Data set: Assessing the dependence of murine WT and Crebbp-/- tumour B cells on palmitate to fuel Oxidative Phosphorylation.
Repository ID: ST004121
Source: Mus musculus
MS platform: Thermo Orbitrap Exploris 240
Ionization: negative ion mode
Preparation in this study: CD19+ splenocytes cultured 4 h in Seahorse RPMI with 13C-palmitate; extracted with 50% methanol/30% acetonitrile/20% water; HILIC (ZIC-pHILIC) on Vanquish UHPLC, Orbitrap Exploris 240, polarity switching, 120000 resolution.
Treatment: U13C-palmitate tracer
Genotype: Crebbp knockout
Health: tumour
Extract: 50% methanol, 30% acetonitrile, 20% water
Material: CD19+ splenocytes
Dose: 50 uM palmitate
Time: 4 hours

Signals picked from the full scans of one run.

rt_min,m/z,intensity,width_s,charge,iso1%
8.13,167.066,1.8e5,12,-,-
8.13,320.011,1.7e5,21,-,-
8.13,382.550,1.5e5,9,2,25
8.13,188.056,7.0e4,17,-,-
8.13,461.160,4.9e4,87,-,-
8.13,202.003,4.8e4,18,-,-
8.13,491.076,3.9e4,12,-,-
8.15,766.108,1.6e5,9,1,25
8.15,231.062,1.4e5,6,-,-
8.15,233.069,6.7e4,8,-,-
8.15,186.026,4.9e4,18,-,-
8.15,399.995,4.7e4,14,-,-
8.15,476.115,4.5e4,11,-,-
8.15,217.072,4.1e4,51,-,-
8.15,172.000,4.0e4,24,-,-
8.16,147.030,5.6e5,34,-,-
8.16,139.007,2.3e5,50,-,-
8.16,322.018,7.9e4,20,-,-
8.16,136.991,7.8e4,28,-,-
8.16,477.118,6.2e4,15,-,-
8.16,327.997,5.8e4,8,-,-
8.16,172.041,5.3e4,17,-,-
8.16,568.221,5.1e4,21,-,-
8.16,133.052,5.0e4,29,-,-
8.16,313.004,4.8e4,26,-,-
8.16,418.069,4.7e4,11,-,-
8.18,316.084,4.0e5,11,-,-
8.18,146.048,3.0e5,7,-,-
8.18,343.995,1.2e5,8,-,-
8.18,528.175,1.1e5,9,-,-
8.18,148.056,1.0e5,6,-,-
8.18,333.053,9.1e4,9,-,-
8.18,147.043,9.0e4,11,-,-
8.18,322.104,8.7e4,9,1,36
8.18,171.038,7.3e4,18,-,-
8.18,530.182,6.8e4,9,-,-
8.18,390.981,5.2e4,23,-,-
8.18,207.015,4.0e4,18,-,-
8.19,357.134,7.4e5,12,-,-
8.19,110.985,6.6e5,11,-,-
8.19,319.094,5.1e5,10,-,-
8.19,261.073,4.3e5,8,1,14
8.19,245.971,3.2e5,5,-,-
8.19,183.971,2.7e5,4,-,-
8.19,188.963,2.1e5,8,-,-
8.19,360.144,1.8e5,12,-,-
8.19,272.883,1.8e5,8,-,-
8.19,321.101,1.7e5,10,-,-
8.19,339.069,1.7e5,10,-,-
8.19,247.978,1.5e5,4,-,-
8.19,361.147,1.2e5,11,-,-
8.19,258.038,1.2e5,7,-,-
8.19,266.940,1.1e5,9,-,-
8.19,295.106,1.1e5,8,-,-
8.19,175.025,1.1e5,11,-,-
8.19,185.977,9.8e4,6,-,-
8.19,341.076,9.7e4,9,-,-
8.19,201.981,8.6e4,5,-,-
8.19,397.988,8.4e4,14,-,-
8.19,184.974,8.0e4,7,-,-
8.19,335.060,5.9e4,9,-,-
8.19,440.051,5.7e4,9,-,-
8.19,297.113,5.6e4,8,-,-
8.19,486.123,4.8e4,4,-,-
8.19,294.102,4.5e4,6,-,-
8.19,177.032,4.3e4,6,-,-
8.19,491.108,4.3e4,8,-,-
8.21,102.056,6.7e5,16,-,-
8.21,130.042,3.6e5,9,-,-
8.21,320.098,3.5e5,9,-,-
8.21,103.059,2.4e5,11,-,-
8.21,317.075,1.5e5,8,-,-
8.21,280.020,1.5e5,8,1,24
8.21,204.051,1.2e5,9,-,-
8.21,331.046,1.0e5,10,-,-
8.21,293.099,9.6e4,9,-,-
8.21,526.169,9.4e4,11,-,-
8.21,100.040,8.9e4,23,-,-
8.21,243.062,8.0e4,8,-,-
8.21,529.179,7.1e4,10,-,-
8.21,333.062,6.6e4,8,-,-
8.21,362.150,6.3e4,13,-,-
8.21,250.020,6.1e4,14,-,-
8.21,316.072,5.9e4,9,-,-
8.21,479.175,5.5e4,8,-,-
8.21,320.085,5.4e4,7,-,-
8.21,475.099,5.3e4,13,-,-
8.21,147.045,5.1e4,14,-,-
8.21,186.041,4.9e4,33,-,-
8.21,265.148,4.6e4,18,-,-
8.21,163.015,4.5e4,83,-,-
8.21,285.986,4.5e4,5,-,-
8.21,335.068,4.4e4,5,-,-
8.21,332.049,4.1e4,7,-,-
8.22,318.091,5.3e5,10,-,-
8.22,359.140,3.5e5,12,-,-
8.22,322.073,2.2e5,8,-,-
8.22,214.049,2.0e5,8,-,-
8.22,337.063,1.7e5,9,-,-
8.22,104.063,1.6e5,11,-,-
8.22,105.066,9.4e4,10,-,-
8.22,340.073,8.6e4,11,-,-
8.22,319.082,7.6e4,10,-,-
8.22,331.055,6.8e4,7,-,-
8.22,252.018,6.7e4,5,-,-
8.22,480.178,6.4e4,8,1,47
8.22,282.027,6.0e4,8,-,-
8.22,527.172,5.6e4,10,-,-
8.22,334.056,5.2e4,9,-,-
8.22,342.079,5.2e4,10,-,-
8.22,294.994,4.4e4,29,-,-
8.22,260.045,4.3e4,7,-,-
8.22,326.125,4.3e4,30,-,-
8.24,358.137,2.1e5,12,-,-
8.24,146.050,1.8e5,10,1,19
8.24,148.056,8.7e4,8,-,-
8.24,145.014,8.5e4,16,-,-
8.24,478.172,8.4e4,11,-,-
8.24,502.160,6.3e4,7,-,-
8.24,191.056,5.4e4,22,-,-
8.24,441.104,5.1e4,9,-,-
8.24,296.109,4.7e4,10,-,-
8.25,129.019,6.1e5,11,-,-
8.25,147.030,5.9e5,9,-,-
8.25,329.112,4.7e5,11,1,28
8.25,168.028,3.6e5,18,1,21
8.25,267.072,2.6e5,7,-,-
8.25,307.115,1.4e5,6,-,-
8.25,146.050,1.3e5,6,-,-
8.25,476.165,1.0e5,9,1,42
8.25,501.157,5.8e4,10,-,-
8.25,709.235,4.8e4,7,-,-
8.25,172.993,4.0e4,49,-,-
8.27,78.959,4.9e5,12,-,-
8.27,103.999,2.9e5,143,-,-
8.27,331.119,2.2e5,12,-,-
8.27,332.122,9.9e4,7,-,-
8.27,498.147,9.7e4,10,1,47
8.27,500.153,8.7e4,10,-,-
8.27,304.115,6.4e4,6,-,-
8.27,333.125,5.7e4,13,-,-
8.27,294.051,5.2e4,11,-,-
8.27,407.089,5.2e4,10,-,-
8.29,135.040,4.5e5,4,-,-
8.29,351.094,1.7e5,6,1,28
8.29,540.200,1.0e5,8,1,28
8.29,659.231,9.3e4,5,-,-
8.29,661.238,8.8e4,5,1,55
8.29,542.207,5.4e4,6,-,-
8.30,136.044,2.1e5,4,-,-
8.30,353.100,7.8e4,6,-,-
8.30,301.065,7.8e4,8,-,-
8.30,166.023,6.9e4,51,-,-
8.30,723.266,4.9e4,6,-,-
8.30,379.116,4.3e4,4,-,-
8.30,304.076,4.2e4,6,-,-
8.32,695.244,9.4e4,6,1,33
8.32,534.160,8.2e4,5,-,-
8.32,303.072,6.8e4,12,-,-
8.32,536.166,4.3e4,6,-,-
8.33,349.120,2.2e5,8,1,13
8.33,576.213,1.1e5,6,-,-
8.33,90.047,1.1e5,5,-,-
8.33,461.113,9.9e4,7,-,-
8.33,180.952,6.2e4,7,-,-
8.33,645.216,4.9e4,7,1,56
8.33,759.278,3.9e4,4,-,-
8.35,280.036,4.8e5,6,-,-
8.35,427.125,3.7e5,6,1,13
8.35,548.191,3.5e5,6,1,19
8.35,449.107,1.6e5,6,-,-
8.35,731.257,8.2e4,5,-,-
8.35,228.064,5.1e4,8,-,-
8.35,644.179,4.9e4,5,-,-
8.35,242.080,4.7e4,5,-,-
8.36,122.985,2.6e5,9,-,-
8.36,168.043,2.0e5,7,-,-
8.36,95.962,1.9e5,8,-,-
8.36,152.012,1.5e5,8,-,-
8.36,365.125,1.4e5,6,-,-
8.36,520.144,1.3e5,6,1,39
8.36,864.295,6.1e4,4,-,-
8.36,703.211,5.3e4,5,-,-
8.36,218.035,4.7e4,9,-,-
8.36,167.035,4.6e4,16,-,-
8.36,226.049,4.2e4,7,-,-
8.36,340.088,4.1e4,19,-,-
8.36,123.993,4.0e4,7,-,-
8.38,174.041,6.9e5,8,-,-
8.38,88.040,6.7e5,6,-,-
8.38,337.078,1.9e5,18,-,-
8.38,681.228,1.7e5,6,1,47
8.38,423.030,7.2e4,10,-,-
8.38,339.085,6.7e4,18,-,-
8.38,522.151,5.8e4,5,-,-
8.39,814.266,9.1e4,6,1,78
8.39,709.250,6.1e4,9,1,46
8.41,115.004,5.6e5,90,1,12
8.41,631.200,2.8e5,7,1,62
8.41,637.220,5.3e4,5,-,-
8.42,315.096,7.7e5,9,1,30
8.42,317.103,3.0e5,10,-,-
8.42,633.207,2.4e5,6,-,-
8.42,634.210,1.9e5,6,1,63
8.42,318.106,1.5e5,10,-,-
8.42,653.182,9.5e4,8,1,59
8.42,766.244,5.9e4,6,1,57
8.42,338.082,5.5e4,19,-,-
8.42,178.054,4.2e4,11,-,-
8.44,448.134,1.7e5,9,-,-
8.44,292.067,1.6e5,9,-,-
8.44,451.144,1.2e5,7,-,-
8.44,470.116,1.1e5,8,1,46
8.44,526.184,1.1e5,12,1,39
8.44,452.147,8.8e4,8,1,47
8.44,91.050,8.7e4,11,-,-
8.44,393.074,8.2e4,11,-,-
8.44,656.192,6.4e4,6,1,46
8.44,319.110,6.1e4,9,-,-
8.44,473.126,6.0e4,8,-,-
8.44,213.017,5.3e4,9,-,-
8.44,116.026,4.5e4,14,-,-
8.44,528.191,4.5e4,11,-,-
8.44,239.060,4.4e4,140,-,-
8.44,659.221,4.2e4,7,-,-
8.44,788.228,3.9e4,7,1,76
8.45,290.060,5.5e5,8,-,-
8.45,343.118,4.5e5,11,1,29
8.45,89.044,2.7e5,12,-,-
8.45,90.047,2.5e5,10,-,-
8.45,450.140,1.7e5,7,-,-
8.45,472.122,9.7e4,8,-,-
8.45,449.137,8.8e4,7,-,-
8.45,117.010,8.4e4,10,-,-
8.45,303.024,6.9e4,7,-,-
8.45,265.068,6.4e4,7,-,-
8.45,88.988,5.4e4,29,-,-
8.45,627.142,4.9e4,6,-,-
8.45,474.129,4.0e4,6,-,-
8.45,625.136,4.0e4,6,-,-
8.45,118.014,4.0e4,13,-,-
8.47,288.053,4.6e5,9,-,-
8.47,291.063,3.5e5,8,-,-
8.47,346.128,1.0e5,11,1,35
8.47,293.070,7.8e4,8,-,-
8.47,444.076,5.5e4,6,-,-
8.47,220.179,5.3e4,15,-,-
8.47,172.010,5.3e4,19,-,-
8.47,445.079,5.1e4,6,-,-
8.47,500.144,5.0e4,7,-,-
8.47,311.038,4.7e4,6,-,-
8.47,157.022,4.5e4,16,-,-
8.47,438.059,4.4e4,4,-,-
8.47,439.062,4.4e4,6,-,-
8.47,305.030,4.3e4,9,-,-
8.47,681.205,4.2e4,8,-,-
8.47,628.146,3.9e4,6,-,-
8.48,132.032,3.7e5,6,-,-
8.48,345.125,1.8e5,10,-,-
8.48,231.955,1.7e5,6,-,-
8.48,134.039,1.5e5,6,1,19
8.48,132.034,1.2e5,11,-,-
8.48,143.976,8.3e4,5,-,-
8.48,156.019,8.1e4,16,-,-
8.48,287.037,7.1e4,9,-,-
8.48,132.035,5.5e4,10,-,-
8.48,498.137,4.4e4,11,-,-
8.48,683.211,4.3e4,8,1,67
8.48,446.082,4.1e4,6,-,-
8.48,442.069,4.1e4,6,-,-
8.50,309.032,5.3e4,9,-,-
8.50,186.041,5.1e4,15,-,-
8.50,155.016,4.2e4,16,-,-
8.50,290.047,3.9e4,8,-,-
8.52,98.025,4.0e5,43,-,-
8.52,154.012,1.9e5,15,-,-
8.52,300.049,6.2e4,10,-,-
8.55,334.126,4.8e5,9,1,16
8.55,187.988,7.2e4,16,-,-
8.55,313.004,3.9e4,39,-,-
8.56,305.995,1.5e5,15,1,31
8.56,194.005,8.6e4,13,-,-
8.56,173.009,7.1e4,9,-,-
8.56,175.016,5.6e4,7,-,-
8.59,192.911,3.2e5,4,-,-
8.59,273.883,2.7e5,4,-,-
8.59,117.929,2.1e5,5,-,-
8.59,350.860,2.0e5,3,-,-
8.59,231.955,1.9e5,7,-,-
8.59,196.903,1.3e5,5,-,-
8.59,274.880,1.0e5,3,-,-
8.59,383.973,9.3e4,13,1,31
8.59,370.869,8.3e4,6,-,-
8.61,261.029,1.4e5,8,-,-
8.61,365.100,8.4e4,14,1,35
8.61,308.002,6.7e4,13,-,-
8.61,236.078,4.0e4,7,-,-
8.61,385.979,3.9e4,16,-,-
8.62,352.997,1.2e5,7,-,-
8.62,356.992,4.6e4,7,-,-
8.64,147.030,5.5e5,17,-,-
8.64,95.980,2.2e5,136,-,-
8.64,276.932,1.1e5,25,-,-
8.64,354.994,5.7e4,7,-,-
8.64,240.143,3.9e4,138,-,-
8.66,76.970,4.3e5,141,-,-
8.66,96.977,1.5e5,137,-,-
8.66,171.006,9.1e4,8,-,-
8.66,328.058,9.0e4,23,-,-
8.66,181.014,5.9e4,46,-,-
8.66,328.925,4.8e4,26,-,-
8.66,364.985,4.1e4,25,-,-
8.69,487.100,1.9e5,8,1,16
8.69,273.883,1.8e5,4,-,-
8.69,258.921,7.2e4,28,-,-
8.70,195.906,7.4e5,4,-,-
8.70,232.925,3.4e5,21,-,-
8.70,192.911,2.5e5,5,-,-
8.70,558.064,2.0e5,8,1,25
8.70,117.929,1.7e5,4,-,-
8.70,208.935,1.6e5,18,-,-
8.70,310.902,9.7e4,18,-,-
8.70,292.891,6.5e4,15,-,-
8.70,210.932,5.5e4,18,-,-
8.70,233.924,5.4e4,20,-,-
8.70,286.912,4.0e4,17,-,-
8.70,366.035,3.9e4,16,-,-
8.72,122.025,2.8e5,9,-,-
8.72,235.954,1.6e5,20,-,-
8.72,229.012,7.9e4,10,-,-
8.72,118.051,5.4e4,21,-,-
8.72,164.035,4.0e4,23,-,-
8.73,154.947,3.6e5,19,-,-
8.73,173.957,2.4e5,18,1,14
8.73,134.047,1.5e5,23,-,-
8.73,174.955,1.5e5,17,-,-
8.73,229.083,1.3e5,10,-,-
8.73,343.063,1.2e5,15,-,-
8.73,198.954,1.0e5,28,-,-
8.73,298.914,5.8e4,21,-,-
8.73,461.160,4.8e4,42,-,-
8.75,429.058,2.5e5,8,1,16
8.75,206.047,2.1e5,25,-,-
8.75,345.010,1.5e5,9,1,25
8.75,377.142,8.0e4,26,-,-
8.75,411.089,7.7e4,20,-,-
8.75,250.037,7.3e4,26,-,-
8.75,534.116,5.7e4,9,-,-
8.75,366.992,5.1e4,8,-,-
8.75,155.947,4.6e4,16,-,-
8.75,284.053,4.0e4,16,-,-
8.77,129.019,5.1e5,40,-,-
8.77,401.006,1.2e5,9,1,20
8.77,313.931,7.2e4,20,-,-
8.78,294.050,1.7e5,9,-,-
8.78,253.050,1.4e5,9,-,-
8.78,203.067,1.4e5,10,-,-
8.78,272.019,5.6e4,24,-,-
8.78,290.029,4.9e4,21,-,-
8.78,255.057,4.9e4,9,-,-
8.78,386.182,4.0e4,33,-,-
8.80,100.986,1.3e5,34,-,-
8.80,258.038,8.4e4,9,-,-
8.80,122.968,6.4e4,25,-,-
8.80,355.098,4.7e4,23,-,-
8.80,180.958,4.4e4,21,-,-
8.80,118.023,4.4e4,12,-,-
8.81,74.025,2.0e5,8,-,-
8.81,171.041,6.3e4,9,-,-
8.81,222.915,4.8e4,23,-,-
8.83,150.040,1.1e5,8,-,-
8.83,406.902,7.8e4,20,-,-
8.83,119.026,5.8e4,10,-,-
8.83,152.047,4.9e4,9,-,-
8.84,239.017,4.4e5,9,1,6
8.84,628.057,2.7e5,7,1,40
8.84,313.044,2.5e5,9,1,12
8.84,90.971,2.0e5,36,-,-
8.84,630.063,1.8e5,9,1,36
8.84,151.043,1.7e5,8,-,-
8.84,303.537,1.1e5,9,2,25
8.84,210.028,6.0e4,7,-,-
8.84,650.039,4.9e4,8,-,-
8.84,118.927,4.6e4,7,-,-
8.84,260.999,4.4e4,8,-,-
8.84,312.011,4.4e4,18,-,-
8.84,817.163,4.2e4,7,-,-
8.84,105.936,3.9e4,7,-,-
8.86,117.929,2.1e5,15,-,-
8.86,302.533,1.6e5,7,2,36
8.86,268.071,6.9e4,21,-,-
8.86,162.960,5.5e4,23,-,-
8.86,265.148,4.0e4,42,-,-
8.86,652.046,4.0e4,7,-,-
8.86,320.995,3.9e4,6,-,-
8.88,251.004,1.1e5,7,-,-
8.88,336.898,1.1e5,25,-,-
8.88,168.991,8.7e4,7,-,-
8.88,74.994,8.7e4,35,-,-
8.88,246.968,8.4e4,7,-,-
